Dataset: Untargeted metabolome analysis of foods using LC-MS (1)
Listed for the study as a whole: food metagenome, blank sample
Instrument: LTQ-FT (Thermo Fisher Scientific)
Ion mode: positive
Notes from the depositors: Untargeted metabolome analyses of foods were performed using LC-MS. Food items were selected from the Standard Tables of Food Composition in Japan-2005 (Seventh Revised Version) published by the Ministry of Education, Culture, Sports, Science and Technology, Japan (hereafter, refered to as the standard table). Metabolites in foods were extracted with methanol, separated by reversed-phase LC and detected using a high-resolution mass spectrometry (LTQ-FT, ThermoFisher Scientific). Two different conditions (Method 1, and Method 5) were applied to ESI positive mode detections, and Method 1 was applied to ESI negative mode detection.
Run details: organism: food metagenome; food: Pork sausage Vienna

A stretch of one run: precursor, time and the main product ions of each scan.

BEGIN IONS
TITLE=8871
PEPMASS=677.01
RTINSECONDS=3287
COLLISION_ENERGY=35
641.1380 100
658.2320 63
659.0685 34
543.0380 26
659.7139 20
646.1647 18
644.3986 17
605.4145 12
577.1874 12
616.1673 11
282.9677 10
401.0330 10
634.4323 10
619.2299 9
END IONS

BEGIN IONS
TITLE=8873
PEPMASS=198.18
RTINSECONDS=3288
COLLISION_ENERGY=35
97.0275 100
82.9519 97
180.1167 89
92.9230 61
114.0173 41
128.1465 40
107.0670 39
95.0786 39
124.9900 37
127.0640 35
152.0258 32
121.0112 25
111.1225 22
79.0017 21
END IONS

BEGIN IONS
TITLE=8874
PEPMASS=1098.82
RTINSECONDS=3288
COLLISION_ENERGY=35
739.2267 100
988.2692 73
993.5800 69
932.3192 45
385.0535 41
1081.8225 33
864.5895 33
496.5101 29
588.3877 28
1015.6821 19
590.1445 14
803.4701 10
948.4161 7
END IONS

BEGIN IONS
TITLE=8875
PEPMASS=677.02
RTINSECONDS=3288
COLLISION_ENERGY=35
661.9099 100
645.3494 67
641.4758 67
632.4243 56
566.8925 49
495.0144 44
547.3007 40
519.4263 36
462.3635 34
659.3177 28
642.1408 27
591.3430 20
664.9325 18
501.1742 18
END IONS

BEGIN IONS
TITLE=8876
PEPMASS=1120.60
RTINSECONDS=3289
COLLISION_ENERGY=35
515.5187 100
931.2017 61
1102.0955 60
1071.9745 39
1096.8398 30
870.2306 24
935.2635 22
552.6446 20
1005.5947 19
442.3036 10
630.6702 5
END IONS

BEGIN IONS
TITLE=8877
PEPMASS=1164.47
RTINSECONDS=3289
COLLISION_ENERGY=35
994.1365 100
END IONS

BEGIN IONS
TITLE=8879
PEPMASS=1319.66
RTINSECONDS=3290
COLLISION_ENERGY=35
1157.7195 100
1214.7533 41
923.9688 39
1175.7642 15
1229.1741 10
613.5150 9
652.1418 4
END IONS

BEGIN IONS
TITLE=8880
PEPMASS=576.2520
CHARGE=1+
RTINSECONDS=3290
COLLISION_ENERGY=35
539.5798 100
511.9778 63
557.9084 52
554.3072 33
532.4485 31
542.7224 30
428.8088 28
473.2239 24
501.0002 19
555.1718 19
416.2933 15
508.7417 12
372.3547 12
510.4321 10
END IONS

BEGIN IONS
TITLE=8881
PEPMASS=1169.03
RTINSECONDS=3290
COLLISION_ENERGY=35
1069.6223 100
1124.6343 86
END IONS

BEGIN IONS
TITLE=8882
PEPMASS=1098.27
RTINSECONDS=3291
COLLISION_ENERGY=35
1015.0399 100
1024.1942 34
593.0767 24
971.8846 11
745.6672 11
598.3574 8
867.7814 8
422.2798 6
801.4097 5
1015.7704 5
952.0895 4
END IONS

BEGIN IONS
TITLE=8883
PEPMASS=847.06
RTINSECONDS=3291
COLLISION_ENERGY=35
805.8294 100
806.5692 63
436.0742 59
782.9573 40
616.1539 39
251.1582 16
326.7899 13
END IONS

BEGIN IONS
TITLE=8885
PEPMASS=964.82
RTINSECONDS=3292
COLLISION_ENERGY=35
949.5482 100
657.2584 65
926.4666 54
817.7967 49
878.7791 44
856.2070 33
921.7413 33
506.0515 31
932.3978 25
795.4907 22
930.6624 17
737.5748 15
923.8655 15
900.7447 15
END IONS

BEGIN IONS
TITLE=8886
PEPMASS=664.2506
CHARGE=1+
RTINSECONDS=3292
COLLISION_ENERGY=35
646.7639 100
534.9697 96
308.1033 88
232.7845 40
638.6898 37
582.6029 22
357.2195 11
341.3027 7
346.3929 6
337.2834 4
END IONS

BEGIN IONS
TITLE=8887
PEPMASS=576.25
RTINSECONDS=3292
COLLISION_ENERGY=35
558.2028 100
566.6534 77
534.0251 48
557.1180 40
545.1923 26
333.3767 26
456.4010 23
519.1577 23
491.5129 22
559.0739 21
443.4261 20
477.5134 19
367.3439 17
446.3588 16
END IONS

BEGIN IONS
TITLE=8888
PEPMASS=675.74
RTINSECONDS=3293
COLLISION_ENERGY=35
657.4280 100
643.3193 76
597.6119 56
639.4411 42
413.2236 33
534.1487 32
516.9231 27
479.1703 25
598.2756 23
337.1399 20
656.8203 20
491.3209 19
467.4059 16
631.9492 16
END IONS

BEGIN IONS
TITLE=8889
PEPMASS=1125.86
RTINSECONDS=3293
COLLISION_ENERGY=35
851.6180 100
1108.1104 83
1107.2803 80
978.0287 42
1101.9617 28
819.1715 25
927.5504 24
890.6616 22
1038.6160 21
1062.9128 21
1102.6124 19
575.3209 15
952.1215 15
855.3828 12
END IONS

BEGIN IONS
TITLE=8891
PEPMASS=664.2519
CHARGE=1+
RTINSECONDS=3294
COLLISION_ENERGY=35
308.1788 100
535.1505 27
470.2294 23
468.2451 13
356.9761 13
616.2531 11
645.5401 6
340.9656 5
193.1483 4
343.7549 4
411.9384 4
476.4095 3
431.9529 3
589.0630 2
END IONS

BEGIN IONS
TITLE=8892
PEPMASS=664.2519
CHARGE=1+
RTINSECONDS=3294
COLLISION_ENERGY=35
536.0341 100
309.2004 98
308.1618 95
534.9787 40
615.2831 36
357.7114 31
470.1154 28
629.2081 27
342.2369 24
470.8787 18
611.2831 16
533.5573 12
620.8430 12
471.4867 12
END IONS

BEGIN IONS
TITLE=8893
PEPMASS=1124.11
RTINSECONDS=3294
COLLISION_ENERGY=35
891.2593 100
390.5764 26
END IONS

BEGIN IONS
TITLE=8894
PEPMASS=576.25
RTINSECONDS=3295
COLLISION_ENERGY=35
478.1290 100
535.0268 98
462.1835 95
544.0386 93
557.5488 90
546.9651 89
548.7773 83
558.4824 58
518.3141 56
344.2134 48
537.7264 47
179.1437 47
197.2312 44
526.8378 42
END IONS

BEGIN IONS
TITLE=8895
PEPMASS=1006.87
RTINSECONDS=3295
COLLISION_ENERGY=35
968.5560 100
807.5173 82
934.2937 62
791.9148 54
785.6151 50
682.0620 38
958.2617 32
END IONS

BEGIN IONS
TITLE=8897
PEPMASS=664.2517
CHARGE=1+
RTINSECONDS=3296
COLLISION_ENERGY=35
308.1640 100
534.9531 30
470.2083 22
357.0930 20
341.1653 9
193.1191 6
233.1061 6
627.3052 3
589.2491 3
468.0196 3
636.8243 3
439.2852 2
END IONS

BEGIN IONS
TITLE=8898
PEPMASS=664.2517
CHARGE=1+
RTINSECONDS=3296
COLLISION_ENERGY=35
308.1404 100
534.8568 33
536.1246 28
357.1410 26
309.1756 23
471.2204 18
358.0054 17
470.3311 13
193.1214 13
647.2515 11
341.1652 11
615.4356 8
194.1242 6
653.0954 5
END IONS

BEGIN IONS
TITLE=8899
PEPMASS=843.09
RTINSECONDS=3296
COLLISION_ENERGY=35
741.1635 100
799.2649 68
824.5082 65
485.3533 59
449.2492 51
390.3397 45
755.3949 41
810.4363 38
643.0471 38
442.4724 37
812.6796 36
595.6337 31
649.0007 31
778.5245 30
END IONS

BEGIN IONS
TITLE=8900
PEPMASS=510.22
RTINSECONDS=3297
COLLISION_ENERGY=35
492.3041 100
474.0977 4
452.2899 3
437.2307 3
478.4597 2
493.2878 2
END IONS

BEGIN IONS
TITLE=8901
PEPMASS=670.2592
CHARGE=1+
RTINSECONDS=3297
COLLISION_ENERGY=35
638.2856 100
462.3851 23
652.4318 18
634.3256 9
651.8055 9
464.1651 6
620.2441 5
627.8824 3
616.5670 2
END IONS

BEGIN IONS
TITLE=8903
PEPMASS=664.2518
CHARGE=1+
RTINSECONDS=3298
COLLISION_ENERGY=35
308.0748 100
309.1566 48
536.0051 39
471.2356 18
356.8749 18
534.9683 17
358.0158 11
470.2210 10
341.2531 7
629.2457 5
647.2896 4
194.0341 4
395.1126 3
289.1814 2
END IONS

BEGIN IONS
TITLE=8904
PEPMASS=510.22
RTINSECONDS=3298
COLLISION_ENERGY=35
492.3803 100
378.1948 3
END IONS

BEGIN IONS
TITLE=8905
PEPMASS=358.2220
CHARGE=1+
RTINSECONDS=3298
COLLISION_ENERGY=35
340.1984 100
322.2407 7
END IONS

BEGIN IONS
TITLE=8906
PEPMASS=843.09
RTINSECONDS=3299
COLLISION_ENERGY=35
815.0425 100
675.0202 30
809.5394 29
525.3145 27
810.7054 26
776.9338 22
823.9402 21
825.1472 20
583.6302 17
786.5987 16
806.5259 13
808.4152 12
537.5077 11
782.8499 9
END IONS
